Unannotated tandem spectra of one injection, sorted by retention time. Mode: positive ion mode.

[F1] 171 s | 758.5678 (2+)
[60.0812,127];
[62.5685,126];
[71.0736,153];
[78.3636,134];
[86.0967,446];
[98.9841,138];
[124.9995,272];
[184.0730,1000];
[302.9851,113];
[758.5637,503]

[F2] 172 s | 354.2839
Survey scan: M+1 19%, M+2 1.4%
[59.9856,646];
[69.9006,1000];
[102.1369,715];
[103.0754,715];
[263.7584,652]

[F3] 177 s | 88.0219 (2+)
[56.0503,153];
[59.1765,33];
[62.2558,45];
[63.2542,38];
[63.3919,32];
[71.9909,68];
[72.9986,565];
[78.3629,28];
[84.7376,34];
[88.0220,1000]

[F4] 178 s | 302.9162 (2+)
[60.8373,68];
[62.2562,84];
[64.8037,73];
[72.9986,80];
[78.3642,91];
[88.0220,1000];
[88.4680,71];
[91.6887,70];
[214.0708,81];
[214.0950,141]

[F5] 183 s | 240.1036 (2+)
[67.0548,62];
[116.0621,48];
[127.0124,1000];
[128.0625,61];
[154.0232,55];
[165.0277,65];
[181.0588,296];
[191.0429,39];
[209.0538,435];
[222.0855,356]

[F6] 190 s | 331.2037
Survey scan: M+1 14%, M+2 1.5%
[55.9377,216];
[59.9365,177];
[64.0908,199];
[69.9015,241];
[89.9028,215];
[103.9589,205];
[210.1852,607];
[213.9683,1000];
[287.7385,179];
[331.2047,715]

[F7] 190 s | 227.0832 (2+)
[62.2549,402];
[67.1587,312];
[78.3648,354];
[84.7343,315];
[127.0120,637];
[128.0158,812];
[182.0615,445];
[210.0575,1000];
[213.9453,477];
[213.9704,413]

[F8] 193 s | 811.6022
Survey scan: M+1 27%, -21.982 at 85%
[60.0816,112];
[71.0739,218];
[86.0968,399];
[98.9846,161];
[124.9997,299];
[134.0089,156];
[184.0728,1000];
[185.0768,112];
[302.9301,177];
[811.6015,525]

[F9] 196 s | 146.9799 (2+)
[61.2304,332];
[62.2567,282];
[64.9280,1000];
[66.4094,285];
[69.0340,565];
[78.3652,281];
[84.7395,365];
[88.4655,376];
[123.9642,840];
[157.2695,277]

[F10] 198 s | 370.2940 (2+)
[58.9268,155];
[61.4949,143];
[62.2571,166];
[64.5161,187];
[78.3681,206];
[84.7379,199];
[85.0287,205];
[89.7854,143];
[100.6617,150];
[211.3937,1000]

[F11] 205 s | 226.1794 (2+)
[55.0549,582];
[69.8995,376];
[78.3640,497];
[81.0704,311];
[84.7375,348];
[88.4646,343];
[100.6509,304];
[134.0073,333];
[180.1736,338];
[226.1806,1000]

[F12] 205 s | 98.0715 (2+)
[54.0345,483];
[57.0454,433];
[60.7066,109];
[61.6262,114];
[62.2571,114];
[78.3672,136];
[81.0452,729];
[84.7356,109];
[88.4678,115];
[98.0716,1000]

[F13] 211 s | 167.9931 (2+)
[58.5560,23];
[62.2560,23];
[65.0393,61];
[78.3644,27];
[92.0501,50];
[109.0112,61];
[124.0217,46];
[135.0136,130];
[136.0216,54];
[167.9934,1000]

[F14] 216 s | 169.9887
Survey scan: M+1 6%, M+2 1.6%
[60.0632,39];
[65.0393,63];
[109.0109,48];
[134.0088,50];
[135.0134,65];
[137.0096,56];
[169.9890,1000]

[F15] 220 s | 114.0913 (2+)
[61.4938,109];
[62.1634,102];
[62.2573,96];
[69.0704,169];
[78.3647,119];
[79.0547,203];
[88.4681,88];
[96.0808,96];
[114.0916,1000];
[134.0075,92]

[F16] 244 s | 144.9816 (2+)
[60.1910,143];
[60.7066,137];
[62.5697,186];
[62.9297,1000];
[65.6702,134];
[69.8991,154];
[78.3662,182];
[84.7401,166];
[121.9662,831];
[157.2742,195]

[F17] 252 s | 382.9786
[56.9874,126];
[69.0109,182];
[69.9014,127];
[98.0427,109];
[145.8697,118];
[211.2502,1000];
[297.1501,114];
[343.1624,112];
[353.8665,153];
[382.9788,181]

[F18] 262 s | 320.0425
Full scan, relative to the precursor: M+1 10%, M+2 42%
[56.9876,185];
[62.9297,144];
[69.0104,130];
[69.9032,173];
[84.0813,171];
[128.0526,148];
[210.0007,522];
[212.0546,1000];
[279.0035,130];
[320.0428,184]

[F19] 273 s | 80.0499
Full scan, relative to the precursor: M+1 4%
[53.0393,47];
[59.0522,29];
[69.9009,35];
[80.0500,1000]

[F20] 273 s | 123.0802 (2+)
[53.0393,73];
[78.0343,40];
[80.0499,1000];
[96.0448,284];
[106.0289,33]

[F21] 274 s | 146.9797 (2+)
[60.8378,528];
[61.6268,393];
[62.2561,451];
[62.4330,450];
[64.9279,791];
[69.0340,528];
[78.3324,432];
[78.3625,541];
[88.4676,410];
[123.9644,1000]

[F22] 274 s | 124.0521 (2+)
[53.0394,41];
[54.0426,52];
[79.0377,22];
[80.0500,302];
[81.0533,1000];
[96.0448,77];
[97.0480,319];
[107.0326,39]

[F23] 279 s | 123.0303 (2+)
[53.0393,57];
[78.0342,35];
[80.0500,1000];
[96.0448,284];
[106.0292,37]

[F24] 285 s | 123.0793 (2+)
[53.0393,79];
[78.0344,31];
[80.0500,1000];
[96.0448,267];
[106.0292,33]

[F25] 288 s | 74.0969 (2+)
[56.0502,82];
[60.7050,57];
[60.7082,68];
[62.2566,61];
[64.5179,59];
[69.9001,95];
[74.0970,1000];
[78.3638,53];
[78.3949,52];
[88.4687,47]

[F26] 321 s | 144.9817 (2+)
[60.3186,117];
[62.9297,1000];
[63.2543,192];
[64.9462,131];
[69.8988,141];
[78.3618,171];
[84.7411,164];
[88.4658,174];
[90.7291,123];
[121.9664,830]

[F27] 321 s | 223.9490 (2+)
[62.5688,56];
[78.3328,40];
[78.3668,50];
[84.7395,58];
[88.0220,840];
[182.9238,45];
[200.9336,1000];
[214.0330,62];
[214.0573,104];
[223.9494,88]

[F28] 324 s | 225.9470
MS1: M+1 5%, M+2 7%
[79.9270,51];
[82.9578,53];
[88.0220,638];
[90.0181,49];
[134.0075,61];
[202.9316,1000];
[213.9768,161];
[214.0016,91];
[225.9472,96]

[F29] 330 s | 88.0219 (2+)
[56.0501,144];
[60.8374,32];
[61.2302,36];
[61.7615,36];
[62.8415,40];
[71.9910,48];
[72.9986,555];
[78.3639,38];
[84.7379,42];
[88.0220,1000]

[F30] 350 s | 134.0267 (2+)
[58.9957,263];
[60.8370,168];
[61.6260,133];
[61.6291,117];
[62.1363,102];
[62.2588,130];
[78.3659,130];
[84.7410,146];
[88.0220,1000];
[88.4657,113]

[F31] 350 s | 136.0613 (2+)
[61.0994,38];
[61.2317,38];
[62.2569,37];
[69.9013,38];
[78.3637,48];
[88.4670,42];
[92.0247,46];
[100.6576,40];
[119.0352,105];
[136.0617,1000]

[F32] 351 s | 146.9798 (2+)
[61.4957,351];
[62.1630,389];
[62.2579,413];
[64.9278,741];
[69.0341,680];
[78.3663,494];
[84.7405,484];
[115.5486,438];
[123.9644,1000];
[157.2713,291]

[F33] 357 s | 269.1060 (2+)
[57.0342,30];
[119.0353,35];
[136.0617,1000];
[137.0662,809];
[138.0491,33];
[215.0094,20];
[269.1064,371]

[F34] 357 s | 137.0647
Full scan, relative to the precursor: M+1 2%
[55.0294,108];
[60.9678,148];
[103.0165,108];
[120.0388,214];
[134.0056,171];
[137.0665,1000]

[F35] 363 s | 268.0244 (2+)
[57.0341,21];
[119.0352,31];
[136.0616,1000];
[137.0456,25]

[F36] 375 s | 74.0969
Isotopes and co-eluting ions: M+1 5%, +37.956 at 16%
[57.0456,64];
[57.8856,52];
[60.8377,59];
[61.6268,53];
[62.1356,60];
[62.1629,73];
[62.2574,63];
[62.7376,57];
[69.9018,62];
[74.0970,1000]

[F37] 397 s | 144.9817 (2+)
[51.3541,114];
[59.5533,105];
[62.2582,115];
[62.9298,1000];
[69.9002,155];
[78.3646,158];
[84.7384,206];
[88.4656,188];
[115.5504,167];
[121.9663,922]

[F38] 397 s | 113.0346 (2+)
[62.2563,77];
[63.5312,65];
[69.8997,85];
[70.0293,739];
[78.3657,86];
[84.7388,93];
[95.0247,87];
[96.0084,455];
[100.6585,78];
[113.0349,1000]

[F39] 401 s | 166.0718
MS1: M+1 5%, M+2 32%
[51.9602,45];
[60.0624,43];
[60.9659,53];
[69.8981,68];
[87.9438,59];
[104.9771,53];
[114.1147,55];
[114.1479,45];
[149.0457,59];
[166.0722,1000]

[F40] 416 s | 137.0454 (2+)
[55.0297,62];
[67.0297,16];
[78.3650,24];
[82.0403,45];
[88.4673,17];
[94.0403,70];
[110.0353,139];
[112.0512,15];
[119.0354,97];
[137.0457,1000]

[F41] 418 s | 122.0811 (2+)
[56.0503,1000];
[57.0343,514];
[60.8376,543];
[62.1619,527];
[62.2574,812];
[62.5688,514];
[64.9468,532];
[69.8976,600];
[78.3653,842];
[84.7397,847]

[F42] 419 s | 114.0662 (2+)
[61.2292,53];
[78.3610,48];
[78.3653,39];
[79.0548,52];
[84.6404,40];
[84.7423,49];
[86.0721,157];
[88.4621,41];
[104.0820,41];
[114.0665,1000]

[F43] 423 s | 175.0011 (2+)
[61.2295,1000];
[61.7612,613];
[62.2581,937];
[69.8972,765];
[78.3643,904];
[84.7388,706];
[87.0457,612];
[134.0045,740];
[157.2740,689];
[165.7626,649]

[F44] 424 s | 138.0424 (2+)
[55.0298,470];
[56.0331,263];
[78.3657,227];
[82.0404,252];
[83.0437,311];
[95.0371,186];
[95.0436,412];
[110.0351,264];
[111.0385,1000];
[120.0396,764]

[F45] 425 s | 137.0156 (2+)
[55.0298,460];
[62.2564,87];
[67.0298,161];
[78.3654,101];
[82.0406,322];
[84.7377,88];
[92.0246,91];
[94.0403,605];
[110.0352,1000];
[119.0354,773]

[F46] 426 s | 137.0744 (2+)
[55.0297,393];
[67.0297,145];
[82.0405,330];
[83.0245,37];
[92.0247,103];
[94.0404,535];
[110.0351,1000];
[112.0506,87];
[119.0353,834];
[128.0455,46]

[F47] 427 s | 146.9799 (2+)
[62.2581,421];
[64.9279,1000];
[69.0341,632];
[78.3646,652];
[88.4677,579];
[100.6582,374];
[115.5442,422];
[115.5525,498];
[123.9646,954];
[157.2730,538]

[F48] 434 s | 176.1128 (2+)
[60.4468,22];
[98.0783,21];
[100.0936,33];
[111.0813,222];
[129.1047,1000];
[140.0789,28];
[176.1128,40]

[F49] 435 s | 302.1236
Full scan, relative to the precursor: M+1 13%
[57.9377,356];
[69.8999,769];
[96.9894,355];
[103.8825,443];
[217.1004,1000];
[239.7677,375];
[276.1628,337]

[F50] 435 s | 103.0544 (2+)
[53.0393,259];
[58.4320,107];
[62.1350,109];
[62.1623,110];
[62.2563,118];
[62.4329,118];
[83.3720,122];
[95.0494,714];
[103.0546,1000];
[105.0447,195]

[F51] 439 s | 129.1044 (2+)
[57.0527,47];
[60.4481,26];
[61.6274,23];
[62.2571,27];
[78.3657,27];
[98.0780,130];
[100.0937,121];
[101.0695,155];
[111.0813,635];
[129.1046,1000]

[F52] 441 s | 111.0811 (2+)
[57.0528,259];
[60.9671,190];
[62.1628,172];
[62.2578,176];
[69.9003,186];
[78.3646,241];
[84.7368,189];
[101.0699,435];
[111.0814,1000];
[115.5491,168]

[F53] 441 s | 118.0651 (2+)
[61.9614,494];
[62.5690,1000];
[69.8994,614];
[77.2454,550];
[78.3655,771];
[84.7364,521];
[88.4680,680];
[95.0494,660];
[105.0452,614];
[118.0651,963]

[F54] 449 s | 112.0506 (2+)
[60.8369,32];
[68.0136,46];
[69.0453,151];
[69.9015,32];
[78.3651,36];
[84.7408,34];
[94.0404,42];
[95.0244,380];
[100.6555,37];
[112.0508,1000]

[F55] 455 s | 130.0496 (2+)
[56.0502,142];
[57.0706,175];
[61.2311,104];
[62.2571,95];
[69.8997,89];
[74.0970,146];
[84.0449,1000];
[88.4680,92];
[100.6542,89];
[130.0503,91]

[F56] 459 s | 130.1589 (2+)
[57.0705,894];
[61.2310,557];
[62.2555,674];
[63.5310,486];
[69.8985,606];
[74.0967,551];
[84.0449,838];
[84.7361,499];
[88.4657,496];
[130.1588,1000]

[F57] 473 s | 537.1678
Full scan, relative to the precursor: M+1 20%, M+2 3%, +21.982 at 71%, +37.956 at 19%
[51.9010,88];
[134.0026,128];
[137.0454,1000];
[157.1819,100];
[187.1677,115];
[215.2543,425];
[269.0869,216];
[353.8654,141]

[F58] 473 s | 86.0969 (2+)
[59.3022,322];
[60.9673,307];
[61.4954,322];
[62.1616,328];
[63.3928,336];
[78.3331,354];
[86.0969,1000];
[88.4677,396];
[92.6588,312];
[97.4944,312]

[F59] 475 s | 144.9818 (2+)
[62.2561,181];
[62.9297,1000];
[65.5252,218];
[78.3653,197];
[87.2680,152];
[88.4681,240];
[100.6576,174];
[115.5516,185];
[121.9663,961];
[134.0134,159]

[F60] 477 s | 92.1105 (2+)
[56.0130,683];
[60.9672,474];
[62.1626,508];
[63.2554,512];
[63.8111,473];
[69.9005,580];
[78.3651,662];
[84.7403,692];
[88.4660,493];
[92.1109,1000]

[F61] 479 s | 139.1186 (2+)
[60.9681,126];
[61.6277,160];
[61.8949,121];
[62.1369,112];
[63.3927,148];
[64.6611,107];
[78.3650,205];
[81.9228,123];
[84.7414,209];
[92.1105,1000]

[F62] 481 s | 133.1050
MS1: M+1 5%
[59.0518,756];
[62.0282,730];
[85.9401,764];
[87.0026,967];
[87.1002,1000]

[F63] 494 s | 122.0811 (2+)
[56.0501,833];
[57.0341,824];
[60.4486,777];
[61.4945,1000];
[62.2559,959];
[63.5319,782];
[65.2341,714];
[78.3351,798];
[78.3661,886];
[104.0704,927]

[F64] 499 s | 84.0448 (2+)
[56.0502,778];
[57.5823,41];
[59.0524,26];
[62.7571,27];
[78.3602,30];
[78.3652,50];
[84.0449,1000];
[88.4660,42];
[91.9289,30];
[100.6521,26]

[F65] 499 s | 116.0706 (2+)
[56.0502,1000];
[59.4290,51];
[62.2588,58];
[69.0120,58];
[69.9000,52];
[78.3643,84];
[84.0449,658];
[84.7388,85];
[100.6577,53];
[134.0139,52]

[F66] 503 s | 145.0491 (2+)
[62.2585,295];
[62.7055,310];
[62.9296,938];
[69.8994,295];
[78.3652,287];
[85.0286,865];
[95.0127,340];
[99.0441,764];
[121.9660,1000];
[145.0495,287]

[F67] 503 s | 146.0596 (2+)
[60.4471,212];
[62.2590,314];
[78.3670,276];
[84.7417,286];
[88.4675,368];
[91.0544,518];
[100.6541,205];
[115.5515,245];
[118.0650,1000];
[134.0083,216]

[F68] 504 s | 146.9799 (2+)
[62.1626,295];
[64.9280,1000];
[69.0340,620];
[78.3634,473];
[84.7385,343];
[88.4657,348];
[100.6550,346];
[115.5471,343];
[123.9647,633];
[134.0081,311]

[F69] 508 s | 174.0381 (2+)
[61.2304,498];
[62.0285,289];
[62.2596,288];
[62.7049,347];
[63.8113,317];
[78.3660,433];
[84.7411,397];
[88.4666,314];
[134.0081,333];
[174.0392,1000]

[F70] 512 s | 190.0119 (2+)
[61.2306,854];
[62.2579,1000];
[69.9000,658];
[78.3639,959];
[84.2143,614];
[84.7393,908];
[87.2672,642];
[100.6485,606];
[116.0703,931];
[157.2715,609]

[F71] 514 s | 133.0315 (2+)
[58.9956,186];
[61.0113,1000];
[61.4958,97];
[78.3675,112];
[85.0110,102];
[85.0289,99];
[87.0269,875];
[87.1006,96];
[88.4680,127];
[133.0314,225]

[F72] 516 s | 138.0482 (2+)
[57.0530,191];
[62.2572,208];
[63.0180,1000];
[63.2542,254];
[63.3929,236];
[78.3633,177];
[84.7411,285];
[89.0243,182];
[91.0400,770];
[138.0485,237]

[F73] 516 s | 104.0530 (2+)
[56.0501,403];
[59.6790,26];
[61.0113,1000];
[62.2973,36];
[62.8418,34];
[62.9297,199];
[78.3660,42];
[84.7385,30];
[88.4669,35];
[115.5516,28]

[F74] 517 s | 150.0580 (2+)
[56.0502,1000];
[60.8371,37];
[61.0113,729];
[74.0242,45];
[74.0608,52];
[87.0270,89];
[102.0554,166];
[104.0532,526];
[133.0318,332];
[150.0583,77]

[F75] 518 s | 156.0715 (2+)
[60.0572,1000];
[61.2310,48];
[63.0180,720];
[77.0279,55];
[88.4664,45];
[91.0400,46];
[107.0660,143];
[109.0637,570];
[138.0486,331];
[156.0722,57]

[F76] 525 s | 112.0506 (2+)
[52.0189,17];
[67.0297,31];
[68.0137,34];
[69.0453,152];
[69.9006,9];
[71.0249,9];
[84.7383,9];
[94.0404,50];
[95.0244,347];
[112.0507,1000]

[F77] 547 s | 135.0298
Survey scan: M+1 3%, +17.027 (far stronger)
[69.8994,1000];
[76.8735,802];
[91.9356,884]

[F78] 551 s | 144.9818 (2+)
[59.3020,197];
[60.9679,229];
[62.7139,180];
[62.9297,1000];
[63.2539,243];
[78.3655,297];
[84.7417,194];
[100.6559,199];
[121.9663,864];
[157.2764,167]

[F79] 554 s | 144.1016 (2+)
[58.0658,306];
[61.2299,147];
[62.2586,100];
[63.8122,89];
[69.9001,112];
[78.3641,94];
[84.7442,101];
[85.0687,109];
[88.4700,155];
[144.1019,1000]

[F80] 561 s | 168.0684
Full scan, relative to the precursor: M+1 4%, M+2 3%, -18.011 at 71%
[58.9278,152];
[62.9789,216];
[73.9913,250];
[79.9246,172];
[168.0689,1000]

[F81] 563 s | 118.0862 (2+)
[58.0658,817];
[59.0736,478];
[118.0864,1000]

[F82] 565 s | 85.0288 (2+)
[57.0341,164];
[59.9355,31];
[60.7077,31];
[62.2589,43];
[62.5689,33];
[63.6715,31];
[66.5574,33];
[78.3680,39];
[85.0289,1000];
[100.6568,36]

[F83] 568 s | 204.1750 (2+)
[57.0341,29];
[60.0814,215];
[85.0289,1000];
[144.1023,22];
[145.0494,143]

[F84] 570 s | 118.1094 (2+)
[58.0658,1000];
[59.0736,666]

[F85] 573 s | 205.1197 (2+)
[57.0343,33];
[60.0814,238];
[61.0847,115];
[85.0289,1000];
[86.0322,680];
[145.0496,63];
[145.1053,29];
[146.0528,167];
[214.7043,40]

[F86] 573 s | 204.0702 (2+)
[57.0341,24];
[60.0814,221];
[85.0289,1000];
[144.1019,29];
[145.0494,145]

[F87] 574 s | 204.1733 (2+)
[57.0342,36];
[60.0814,220];
[85.0289,1000];
[144.1016,26];
[145.0493,121];
[214.6993,33]

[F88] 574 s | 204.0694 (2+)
[57.0342,30];
[60.0815,218];
[85.0289,1000];
[144.1018,23];
[145.0495,121]

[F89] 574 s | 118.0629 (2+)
[58.0658,1000];
[59.0736,625]

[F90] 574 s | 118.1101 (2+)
[58.0658,1000];
[59.0736,714]

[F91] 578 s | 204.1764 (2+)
[57.0342,22];
[60.0815,246];
[85.0289,1000];
[144.1019,27];
[145.0494,152];
[216.0277,24]

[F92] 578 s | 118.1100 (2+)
[58.0658,1000];
[59.0736,644]

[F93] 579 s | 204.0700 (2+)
[57.0341,31];
[60.0815,215];
[85.0289,1000];
[144.1021,23];
[145.0495,142]

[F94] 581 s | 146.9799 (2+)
[62.2571,396];
[63.5331,289];
[64.9279,1000];
[65.5241,317];
[69.0340,520];
[69.9004,296];
[78.3671,307];
[88.4651,369];
[115.5494,339];
[123.9643,914]

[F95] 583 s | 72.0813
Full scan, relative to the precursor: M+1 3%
[53.0393,47];
[55.0549,1000];
[56.0502,90];
[57.0580,413];
[72.0814,608]

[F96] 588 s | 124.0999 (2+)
[59.0683,396];
[60.8379,72];
[61.4940,53];
[62.0067,140];
[62.2982,53];
[62.8422,56];
[69.9010,66];
[77.0918,1000];
[88.4673,65];
[100.6576,58]

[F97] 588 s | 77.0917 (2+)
[57.0526,36];
[59.0683,1000];
[60.0573,51];
[61.0651,301];
[77.0918,414]

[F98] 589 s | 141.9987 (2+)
[60.7076,511];
[62.0065,1000];
[62.2595,562];
[63.3921,511];
[64.2345,501];
[69.8996,558];
[78.3678,537];
[84.7406,708];
[88.4684,542];
[134.0095,494]

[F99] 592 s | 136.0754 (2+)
[65.0393,83];
[69.8993,27];
[78.3618,27];
[84.7413,24];
[91.0547,1000];
[107.0493,77];
[118.0650,36];
[119.0493,240];
[136.0756,212]

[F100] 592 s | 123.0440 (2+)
[53.0393,79];
[59.4266,43];
[60.4471,44];
[67.0550,40];
[77.0390,43];
[78.3641,42];
[88.4671,46];
[95.0496,1000];
[105.0449,115];
[123.0443,185]

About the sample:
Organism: Mus musculus
Instrument: Thermo Q Exactive Orbitrap
Study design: Mouse pups with oxygen-induced retinopathy were given L-serine or vehicle by intraperitoneal injection from postnatal day 12 to 16. Retinas were collected at postnatal day 17 for metabolomics to test how serine supplementation changes retinal metabolism.
Sample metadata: strain: C57BL/6J; time: postnatal day 17; health: oxygen-induced retinopathy; material: retina; treatment: vehicle (PBS)
Study: Exogenous L-serine supply protects against retinopathy of prematurity in a murine model
